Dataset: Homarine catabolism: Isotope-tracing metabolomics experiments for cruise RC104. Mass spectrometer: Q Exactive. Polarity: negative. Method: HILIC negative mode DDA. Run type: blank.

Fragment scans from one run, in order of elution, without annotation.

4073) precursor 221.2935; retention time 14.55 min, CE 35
89.078	6
98.955	27
136.939	8
138.936	100
140.932	73
140.940	15
164.797	4

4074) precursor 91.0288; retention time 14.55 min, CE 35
50.002	23
59.013	2
59.082	2
59.966	7
63.990	1
64.018	5
65.013	2
74.989	37
75.961	8
91.029	100

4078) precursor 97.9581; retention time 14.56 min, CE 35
80.955	4
81.952	1
97.958	100

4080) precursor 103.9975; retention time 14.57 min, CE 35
60.008	100
61.350	9
63.915	10
84.661	10

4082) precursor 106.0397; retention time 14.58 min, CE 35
59.995	1
64.018	12
65.013	14
79.029	1
106.040	100

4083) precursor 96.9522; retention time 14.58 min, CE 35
79.956	100

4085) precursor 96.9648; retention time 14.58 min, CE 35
79.956	100

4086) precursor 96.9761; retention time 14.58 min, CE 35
79.956	100

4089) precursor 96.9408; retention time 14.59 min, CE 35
79.956	100

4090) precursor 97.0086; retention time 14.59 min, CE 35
79.956	100

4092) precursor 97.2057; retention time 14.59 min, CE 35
79.956	100

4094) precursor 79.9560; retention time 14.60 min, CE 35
79.956	100

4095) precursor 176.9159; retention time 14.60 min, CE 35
96.959	100
176.916	4

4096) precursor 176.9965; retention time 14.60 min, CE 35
96.959	100

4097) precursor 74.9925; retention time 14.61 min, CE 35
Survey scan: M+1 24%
59.966	1
74.993	100

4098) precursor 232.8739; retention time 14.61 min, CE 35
96.959	35
152.917	100
170.927	7
232.874	50

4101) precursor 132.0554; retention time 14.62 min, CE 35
65.013	14
67.029	75
75.929	5
77.902	5
81.045	17
84.101	5
90.017	5
91.029	100
93.000	12
105.045	26
132.056	100

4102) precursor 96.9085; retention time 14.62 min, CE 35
79.956	100

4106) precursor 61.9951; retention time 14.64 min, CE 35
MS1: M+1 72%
61.987	100
61.995	31

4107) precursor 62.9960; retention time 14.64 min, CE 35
62.086	1
62.996	100

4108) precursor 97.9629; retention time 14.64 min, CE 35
80.955	22
80.960	4
81.952	7
97.963	100

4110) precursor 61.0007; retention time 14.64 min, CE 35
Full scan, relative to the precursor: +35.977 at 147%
60.992	100

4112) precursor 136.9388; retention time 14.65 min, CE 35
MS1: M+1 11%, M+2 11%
79.956	1
136.939	100

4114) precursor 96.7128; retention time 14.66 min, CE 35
79.956	100

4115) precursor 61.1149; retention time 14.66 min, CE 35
60.992	100

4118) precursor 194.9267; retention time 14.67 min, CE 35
96.959	100

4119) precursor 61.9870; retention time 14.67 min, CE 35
61.987	100
61.995	33

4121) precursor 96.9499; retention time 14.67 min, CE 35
79.956	100

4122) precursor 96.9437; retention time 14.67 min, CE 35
79.956	100

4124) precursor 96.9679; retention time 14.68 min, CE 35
79.956	100

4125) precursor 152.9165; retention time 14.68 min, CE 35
152.917	100

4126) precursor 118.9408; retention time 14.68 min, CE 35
95.951	28
118.941	100

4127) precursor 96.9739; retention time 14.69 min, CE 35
79.956	100

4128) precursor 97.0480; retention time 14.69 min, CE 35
79.956	100

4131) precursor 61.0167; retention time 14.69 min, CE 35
60.992	100

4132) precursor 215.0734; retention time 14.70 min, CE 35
64.969	1
65.957	12
66.965	24
69.023	1
81.952	1
92.049	3
93.053	4
138.039	3
139.042	1
142.996	4
144.000	6
144.008	5
147.100	9
149.116	12
151.122	1
158.007	2
159.011	2
171.019	1
172.003	1
215.074	100

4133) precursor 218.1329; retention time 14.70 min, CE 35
96.959	16
97.958	4
98.955	10
136.939	26
137.940	100
138.936	59

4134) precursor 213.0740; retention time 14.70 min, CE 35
63.961	10
64.969	21
65.968	1
66.965	1
92.049	3
93.053	4
136.043	3
137.046	2
141.000	4
142.004	4
146.096	1
147.100	7
148.112	2
149.115	12
156.012	2
157.015	2
213.078	100

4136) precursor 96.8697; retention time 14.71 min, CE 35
79.956	100

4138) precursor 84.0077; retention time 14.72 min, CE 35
57.033	100
57.052	46

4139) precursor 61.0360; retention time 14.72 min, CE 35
60.992	100

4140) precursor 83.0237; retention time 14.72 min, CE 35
65.013	1
68.089	1
83.024	100

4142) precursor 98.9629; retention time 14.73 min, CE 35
81.952	22
98.963	100

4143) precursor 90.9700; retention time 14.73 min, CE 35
50.002	7
59.966	1
66.975	1
69.905	1
73.011	1
74.989	14
75.961	1
90.970	100

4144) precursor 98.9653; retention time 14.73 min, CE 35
81.952	22
98.963	100

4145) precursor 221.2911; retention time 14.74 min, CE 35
66.039	7
74.892	6
96.959	9
97.952	6
98.954	22
120.056	6
138.936	100
140.932	78
140.939	11
150.121	6

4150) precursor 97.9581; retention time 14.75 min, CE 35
80.955	4
81.952	1
97.958	100

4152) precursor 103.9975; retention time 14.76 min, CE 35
59.032	7
60.008	100
64.005	10
64.096	9
75.993	8
91.976	7
94.858	8

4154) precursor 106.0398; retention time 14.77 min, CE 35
59.995	1
64.018	11
65.013	15
79.029	1
106.040	100

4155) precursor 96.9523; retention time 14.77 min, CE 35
79.956	100

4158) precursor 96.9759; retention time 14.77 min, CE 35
79.956	100
